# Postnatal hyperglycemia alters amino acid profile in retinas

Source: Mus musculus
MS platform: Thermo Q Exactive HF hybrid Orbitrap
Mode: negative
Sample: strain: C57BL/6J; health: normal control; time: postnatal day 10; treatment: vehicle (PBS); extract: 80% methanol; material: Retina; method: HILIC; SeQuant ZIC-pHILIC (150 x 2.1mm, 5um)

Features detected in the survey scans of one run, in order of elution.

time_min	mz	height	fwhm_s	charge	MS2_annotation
12.84	78.9578	9.1e6	19	-
12.84	96.9854	5.5e5	7	-
12.84	96.9513	4.7e5	10	-
12.84	96.9594	1.9e5	8	-
12.84	194.9955	1.8e5	12	-
12.89	96.9683	5.1e7	19	1
12.89	194.9455	2.0e7	15	1
12.89	176.9349	5.9e6	14	1
12.89	292.9231	5.4e6	14	1
12.89	216.9277	2.8e5	37	-
12.91	390.9002	7.6e5	15	-
12.91	488.8771	2.1e5	15	-
12.91	334.8794	2.0e5	44	1
12.93	259.0220	1.4e6	15	1
12.93	356.9991	5.3e5	15	1
12.93	512.8228	4.0e5	14	1
12.93	414.8457	3.1e5	15	1
12.98	96.9594	2.7e5	8	-
13.03	96.9857	3.4e5	11	-
13.03	333.0590	2.9e5	14	1
13.03	435.1188	2.6e5	14	1
13.03	412.8820	2.0e5	30	-
13.03	266.9673	1.9e5	15	-
13.03	314.9051	1.9e5	48	-
13.05	133.0128	7.4e7	16	1
13.07	115.0024	5.6e6	13	1
13.07	230.9905	8.3e5	18	1
13.07	275.0213	4.9e5	11	1
13.07	182.9959	4.8e5	16	1
13.07	71.0126	2.6e5	13	1
13.09	133.0405	7.2e5	13	-
13.09	168.9897	4.5e5	15	1
13.14	132.9858	4.6e5	8	-
13.16	132.9851	4.7e5	10	-
13.20	445.0529	8.1e5	12	1	Cdp-ethanolamine, C11H20N4O11P2 [M-H]-
13.23	289.0327	3.4e5	14	1
13.30	319.0432	1.7e5	15	1
13.39	282.0199	3.5e5	15	2
13.41	402.9947	5.5e5	13	1
13.41	96.9591	5.4e5	30	-
13.43	565.0478	6.2e6	15	1	Uridine diphosphate glucose, C15H24N2O17P2 [M-H]-
13.43	560.1407	1.9e5	12	1
13.43	304.9912	1.7e5	17	1
13.46	179.0551	5.8e6	15	1
13.46	207.0137	4.6e6	15	1
13.46	254.9128	5.1e5	32	-
13.46	314.0185	3.5e5	14	1
13.46	180.0585	3.3e5	15	1
13.46	304.9818	1.9e5	15	1
13.48	135.0286	9.0e6	17	1
13.48	277.0326	9.8e5	14	1
13.48	395.0637	3.8e5	12	1
13.48	152.9852	2.5e5	12	-
13.51	271.9996	6.7e5	14	1
13.51	221.0595	2.4e5	14	1
13.53	174.9460	3.3e5	63	-
13.53	369.9766	1.9e5	13	-
13.55	404.0138	3.3e5	13	1
13.55	189.0508	2.8e5	13	1
13.57	124.0062	1.1e6	14	1
13.60	195.9912	2.1e6	13	1
13.60	152.0012	5.1e5	13	1
13.62	362.0504	1.6e6	15	1
13.67	289.1151	2.1e5	13	1
13.67	184.9847	2.0e5	39	1
13.71	500.0829	2.2e5	11	1
13.86	303.0830	9.1e6	14	1	spaglumic acid, C11H16N2O8 [M-H]-
13.86	401.0597	3.2e6	15	1
13.86	151.0369	6.3e5	11	2
13.86	259.0220	6.2e5	18	1
13.86	607.1744	3.7e5	10	1
13.86	459.0657	2.2e5	10	1
13.88	275.0881	2.5e6	12	1
13.88	285.0724	1.1e6	14	1
13.91	425.0805	5.5e5	15	1
13.97	107.0351	2.2e5	5	-
13.99	106.0398	6.9e5	26	1
14.11	289.0675	4.8e5	13	1
14.11	535.0847	2.6e5	15	2
14.17	146.0448	1.8e5	14	-
14.25	259.0221	4.2e5	14	-
14.32	236.0229	7.6e5	15	1
14.32	353.0042	1.7e5	13	1
14.41	209.0295	2.2e5	28	1
14.44	205.0346	2.2e5	14	1
14.46	166.9740	2.4e5	14	1
14.54	611.1450	3.0e6	14	1
14.54	305.0684	1.5e6	14	2
14.56	247.0567	2.0e5	14	1
14.58	88.9868	1.5e6	15	1
14.58	261.0724	3.4e5	11	1
14.67	204.9981	3.3e5	14	1
14.69	194.9354	3.1e5	8	-
14.71	302.9660	1.9e5	8	1
14.73	174.9364	3.4e5	22	-
14.76	96.9764	2.3e5	5	-
14.78	336.0158	1.9e5	21	1
14.80	96.9417	3.5e5	12	-
14.80	442.0168	2.5e5	21	1
14.80	97.9582	2.1e5	16	-
14.82	194.9265	2.0e7	16	1
14.82	314.8766	2.1e5	14	-
14.84	96.9588	3.1e7	16	1
14.86	138.9695	3.7e5	21	-
14.86	195.9259	2.8e5	16	-
14.86	85.0283	2.1e5	17	1
14.86	176.9159	1.9e5	16	-
14.88	173.0081	2.6e6	16	1
14.88	129.0181	6.8e5	16	1
14.91	216.9087	9.0e5	20	-
14.91	118.9408	4.0e5	25	-
14.91	96.9417	2.8e5	8	-
14.93	96.9416	2.5e5	4	-
14.97	194.9353	2.1e5	5	-
14.99	288.9868	5.5e5	7	1
14.99	294.9931	3.0e5	16	1
15.08	191.0187	2.1e7	36	1
15.08	111.0075	7.7e5	30	1
16.01	248.0230	2.6e5	18	1
16.52	172.9570	5.1e5	72	-
16.54	156.9421	1.7e5	99	-
16.82	96.9589	2.8e5	366	-
16.89	191.0188	4.3e6	29	1
16.98	111.0076	2.4e5	23	1
17.01	320.0618	2.5e7	16	1
17.01	159.5264	1.9e6	14	2
17.01	240.0508	7.0e5	16	1
17.01	216.0506	4.9e5	14	1
17.01	110.0235	3.4e5	16	1
17.01	418.0390	2.0e5	15	1
17.03	302.0515	3.8e6	16	1
17.03	641.1323	9.3e5	11	1
17.05	663.1145	2.9e5	14	1
17.07	342.0438	6.8e5	22	1
17.11	106.0399	3.4e5	34	1
17.64	131.0815	2.7e5	25	1
18.63	112.9361	1.9e5	15	-
19.19	145.0971	4.6e6	20	1
19.21	153.1113	2.6e5	20	-
19.41	318.8578	2.0e5	19	-
19.98	172.9570	7.7e5	340	-
20.14	131.0814	3.1e5	25	1
20.16	173.1034	3.5e6	26	1
20.18	195.0855	3.2e5	29	1
20.20	183.1118	5.1e5	27	-
20.79	116.9274	2.3e5	61	-
20.91	156.9421	2.8e5	278	-
22.31	90.9702	7.1e5	566	-
24.37	101.0024	1.8e5	24	-
24.49	100.9660	1.9e5	12	-
24.56	162.9589	1.5e7	23	1
24.56	144.9743	6.0e6	35	1
24.56	294.9032	3.3e6	20	1
24.56	400.8675	1.9e6	21	1
24.56	272.9213	1.1e6	20	1
24.56	96.9871	7.4e5	26	-
24.56	367.8816	4.4e5	44	1
24.56	440.8601	3.7e5	21	1
24.56	250.9392	3.0e5	23	1
24.56	506.8320	2.9e5	27	1
24.56	440.8860	2.5e5	18	1
24.56	612.7968	2.5e5	35	-
24.58	100.9843	1.8e7	35	1
24.58	228.9312	9.2e6	21	1
24.58	188.9384	7.9e6	24	1
24.58	166.9562	6.7e6	25	1
24.58	122.9663	6.3e6	26	1
24.58	184.9670	4.5e6	29	1
24.58	334.8958	2.3e6	20	1
24.58	80.0105	2.1e6	28	1
24.58	268.9240	1.2e6	20	1
24.58	140.9769	1.1e6	29	-
24.58	206.9490	1.1e6	23	-
24.58	347.8854	5.8e5	41	1
24.58	145.9824	4.6e5	21	-
24.58	124.0004	4.1e5	25	-
24.58	356.9038	4.0e5	20	1
24.58	312.9139	3.5e5	18	1
24.58	378.8857	2.1e5	18	1
24.58	484.8502	2.0e5	21	1
24.62	100.9663	1.8e5	13	-
24.66	101.0027	2.0e5	24	-
24.93	204.9124	6.6e5	18	1
24.93	244.9052	2.7e5	15	-
24.95	178.9330	1.8e5	17	-
25.05	182.9303	7.6e5	33	1
25.05	138.9403	6.2e5	30	-
25.27	220.8865	1.1e6	41	1
25.27	276.8532	3.0e5	36	-
25.29	140.9777	2.5e5	12	-
25.36	400.8155	2.6e5	24	-
25.36	358.7991	1.7e5	30	-
25.39	160.9482	1.5e7	35	1
25.39	139.9743	9.9e6	34	1
25.39	198.9043	8.6e6	28	1
25.39	154.9143	2.8e6	30	1
25.39	260.9052	2.0e6	28	1
25.39	436.7733	1.1e6	21	1
25.39	320.8431	2.1e5	32	-
25.41	116.9583	1.9e7	38	1
25.41	236.8605	1.2e7	25	1
25.41	95.9844	4.2e6	38	1
25.41	336.8171	2.7e6	22	1
25.41	298.8611	2.0e6	24	1
25.41	72.9685	1.8e6	35	-
25.41	374.7729	7.8e5	21	1
25.41	360.8617	3.8e5	24	-
25.41	498.7741	2.9e5	21	1
25.41	430.7393	2.2e5	18	1
25.41	474.7294	2.0e5	21	1
25.43	292.8273	1.6e6	21	1
25.43	398.8174	1.1e6	21	-
25.43	177.9304	8.6e5	28	-
25.43	216.9151	6.0e5	24	-
25.43	119.0004	4.6e5	28	-
25.43	254.8712	3.5e5	21	-
25.43	536.7301	2.7e5	21	1
25.45	200.9025	1.2e6	28	-
25.45	116.9352	1.8e5	22	-
25.47	97.9826	2.5e5	18	-
25.51	116.9812	1.8e5	13	-
25.59	172.9160	2.1e5	54	-
26.18	204.9125	1.9e5	43	1
